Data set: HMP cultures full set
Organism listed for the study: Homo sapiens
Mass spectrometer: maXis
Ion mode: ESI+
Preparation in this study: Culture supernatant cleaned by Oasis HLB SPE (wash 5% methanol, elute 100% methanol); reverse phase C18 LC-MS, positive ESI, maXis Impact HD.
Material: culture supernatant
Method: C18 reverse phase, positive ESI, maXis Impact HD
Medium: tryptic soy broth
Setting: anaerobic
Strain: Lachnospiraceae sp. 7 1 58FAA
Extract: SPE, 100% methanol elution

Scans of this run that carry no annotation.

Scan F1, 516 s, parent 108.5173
ion at 78.9980, 36.4; ion at 88.0050, 100.0; ion at 98.0106, 47.3; ion at 99.5112, 87.3

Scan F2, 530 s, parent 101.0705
ion at 83.0869, 3.6; ion at 84.0920, 4.5; ion at 85.0289, 5.5; ion at 98.0075, 23.8; ion at 101.0692, 100.0

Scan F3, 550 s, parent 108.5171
ion at 99.5114, 100.0

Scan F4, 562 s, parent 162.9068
ion at 83.0607, 93.3; ion at 115.0705, 90.0; ion at 116.9433, 50.0; ion at 116.9740, 63.3; ion at 118.9593, 80.0
ion at 122.0717, 96.6; ion at 123.0389, 73.3; ion at 123.0917, 60.0; ion at 126.9629, 80.0; ion at 126.9830, 66.7
ion at 134.0955, 56.7; ion at 134.9630, 53.3; ion at 135.0687, 73.3; ion at 137.0468, 53.3; ion at 137.9709, 60.0
ion at 147.0541, 66.7; ion at 147.0929, 80.0; ion at 148.0908, 100.0; ion at 162.9048, 36.7

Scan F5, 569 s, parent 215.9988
ion at 80.9567, 8.0; ion at 87.9766, 100.0; ion at 104.9967, 8.4; ion at 130.0233, 7.6; ion at 133.0788, 9.2
ion at 133.9298, 19.5; ion at 134.0738, 6.4; ion at 148.9572, 4.8; ion at 162.9653, 8.4; ion at 171.0369, 8.8
ion at 172.9857, 6.0; ion at 173.9886, 81.3; ion at 175.0980, 15.1; ion at 175.1239, 7.2; ion at 177.0496, 11.6
ion at 177.1242, 8.0; ion at 183.0813, 6.8; ion at 188.1168, 7.6; ion at 198.1621, 7.6

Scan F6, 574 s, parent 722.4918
ion at 251.0495, 10.8; ion at 327.0782, 13.8; ion at 328.0809, 6.6; ion at 363.1682, 2.9; ion at 383.1401, 22.1
ion at 384.1466, 2.6; ion at 439.2042, 18.8; ion at 440.2043, 7.8; ion at 495.2655, 43.7; ion at 496.2695, 21.6
ion at 551.3305, 6.4; ion at 552.3351, 3.2; ion at 607.3902, 10.6; ion at 608.3851, 4.3; ion at 663.4523, 52.4
ion at 663.5180, 4.5; ion at 664.4523, 25.3; ion at 665.4590, 4.5; ion at 685.4343, 100.0; ion at 686.4417, 30.1
ion at 687.4366, 4.2; ion at 722.4919, 3.1

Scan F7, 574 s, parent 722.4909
ion at 251.0450, 7.1; ion at 307.1121, 3.0; ion at 327.0764, 8.9; ion at 328.0845, 3.0; ion at 383.1422, 4.8
ion at 384.1434, 5.7; ion at 439.2031, 18.6; ion at 441.2306, 2.7; ion at 495.2656, 33.7; ion at 495.3187, 2.6
ion at 496.2694, 9.0; ion at 551.3369, 3.2; ion at 552.3334, 7.0; ion at 587.5425, 2.7; ion at 607.3953, 12.5
ion at 608.3955, 5.1; ion at 609.3936, 2.8; ion at 663.4563, 47.2; ion at 664.4634, 14.1; ion at 665.4689, 8.3
ion at 685.4351, 100.0; ion at 686.4431, 33.7

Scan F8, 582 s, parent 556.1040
ion at 75.0439, 11.0; ion at 91.0571, 45.3; ion at 115.9636, 11.0; ion at 131.0228, 11.3; ion at 147.0660, 61.2
ion at 149.0439, 100.0; ion at 150.0427, 18.0; ion at 167.0553, 90.2; ion at 168.0584, 11.6; ion at 225.0464, 24.2
ion at 239.0972, 14.7; ion at 285.0102, 11.6; ion at 299.0627, 20.8; ion at 323.0134, 15.3; ion at 324.9857, 22.0
ion at 328.9662, 13.1; ion at 340.0359, 12.5; ion at 399.0087, 25.1; ion at 400.9986, 11.9; ion at 429.0983, 11.0
ion at 481.8713, 11.0; ion at 503.9071, 11.3

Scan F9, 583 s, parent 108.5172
ion at 99.5129, 100.0

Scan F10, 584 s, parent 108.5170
ion at 75.9455, 78.3; ion at 93.0647, 100.0

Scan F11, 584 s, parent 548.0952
ion at 91.0566, 39.6; ion at 147.0649, 16.3; ion at 149.0438, 100.0; ion at 167.0548, 33.5; ion at 169.0550, 19.2
ion at 184.8940, 12.2; ion at 221.0890, 11.8; ion at 264.9853, 11.4; ion at 267.1253, 11.0; ion at 281.0531, 12.7
ion at 299.0562, 15.9; ion at 321.9301, 12.2; ion at 324.9911, 17.6; ion at 367.9692, 11.4; ion at 391.0462, 11.0
ion at 395.1610, 16.7; ion at 457.0361, 11.0; ion at 487.9035, 11.4; ion at 495.8420, 14.3; ion at 545.3714, 41.6
ion at 546.3696, 23.3; ion at 546.5139, 15.9

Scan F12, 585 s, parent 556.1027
ion at 75.0396, 6.2; ion at 91.0574, 62.3; ion at 147.0619, 17.9; ion at 149.0449, 81.2; ion at 150.0419, 10.1
ion at 165.0742, 13.6; ion at 167.0558, 100.0; ion at 168.0557, 20.2; ion at 169.0494, 6.6; ion at 221.0865, 12.7
ion at 225.0421, 10.4; ion at 239.0942, 44.5; ion at 240.0964, 9.2; ion at 260.0324, 6.9; ion at 297.0398, 5.6
ion at 299.0595, 12.4; ion at 300.0620, 5.1; ion at 355.0674, 8.7; ion at 356.0760, 7.4; ion at 400.0602, 11.1
ion at 418.9956, 5.3; ion at 490.9306, 5.5

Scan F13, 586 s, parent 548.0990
ion at 75.0401, 13.0; ion at 75.0484, 11.4; ion at 91.0560, 39.0; ion at 124.0875, 11.4; ion at 147.0694, 21.9
ion at 149.0462, 100.0; ion at 167.0554, 87.0; ion at 168.0530, 23.2; ion at 215.9955, 15.0; ion at 226.0502, 18.3
ion at 239.0933, 38.2; ion at 240.1018, 25.6; ion at 299.9280, 12.6; ion at 380.9897, 15.4; ion at 384.8799, 12.2
ion at 406.9994, 11.4; ion at 458.9722, 13.4; ion at 480.9790, 12.6; ion at 538.6120, 13.4; ion at 545.3662, 31.7
ion at 545.9592, 15.0; ion at 546.3827, 23.2

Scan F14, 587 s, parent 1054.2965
ion at 147.0680, 14.1; ion at 149.0423, 8.7; ion at 167.0589, 14.4; ion at 207.0272, 12.3; ion at 221.0827, 13.0
ion at 222.0872, 11.0; ion at 225.0418, 42.9; ion at 227.0418, 9.5; ion at 239.0981, 42.0; ion at 240.0972, 12.7
ion at 281.0538, 20.4; ion at 295.0959, 12.7; ion at 299.0612, 55.2; ion at 300.0628, 15.3; ion at 343.0177, 10.4
ion at 355.0712, 100.0; ion at 356.0735, 30.1; ion at 359.0273, 25.0; ion at 429.0933, 28.5; ion at 503.1052, 10.6
ion at 577.1325, 12.9; ion at 1054.2991, 10.4

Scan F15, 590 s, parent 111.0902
ion at 74.9324, 7.7; ion at 83.0585, 9.8; ion at 83.9980, 10.6; ion at 87.0059, 12.8; ion at 88.0030, 65.5
ion at 89.0015, 18.7; ion at 94.1096, 6.8; ion at 97.0097, 100.0; ion at 98.0011, 29.8; ion at 102.9589, 9.8
ion at 106.0135, 16.2; ion at 107.0136, 9.4; ion at 108.0112, 11.1; ion at 111.0911, 69.8

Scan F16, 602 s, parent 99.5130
ion at 74.9375, 2.1; ion at 77.9992, 6.0; ion at 78.9992, 7.4; ion at 79.9966, 4.3; ion at 87.0045, 48.7
ion at 88.0052, 52.8; ion at 89.0030, 11.9; ion at 90.9507, 2.2; ion at 93.0016, 3.2; ion at 96.0098, 25.2
ion at 97.0101, 100.0; ion at 98.0077, 32.0

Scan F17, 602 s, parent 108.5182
ion at 77.0037, 2.7; ion at 77.9989, 19.7; ion at 82.9954, 2.2; ion at 86.0074, 13.2; ion at 87.0046, 100.0
ion at 88.0044, 5.1; ion at 95.0120, 7.0; ion at 96.0096, 55.2; ion at 97.0094, 2.6; ion at 99.0132, 2.3
ion at 99.9485, 3.4; ion at 106.0145, 2.2
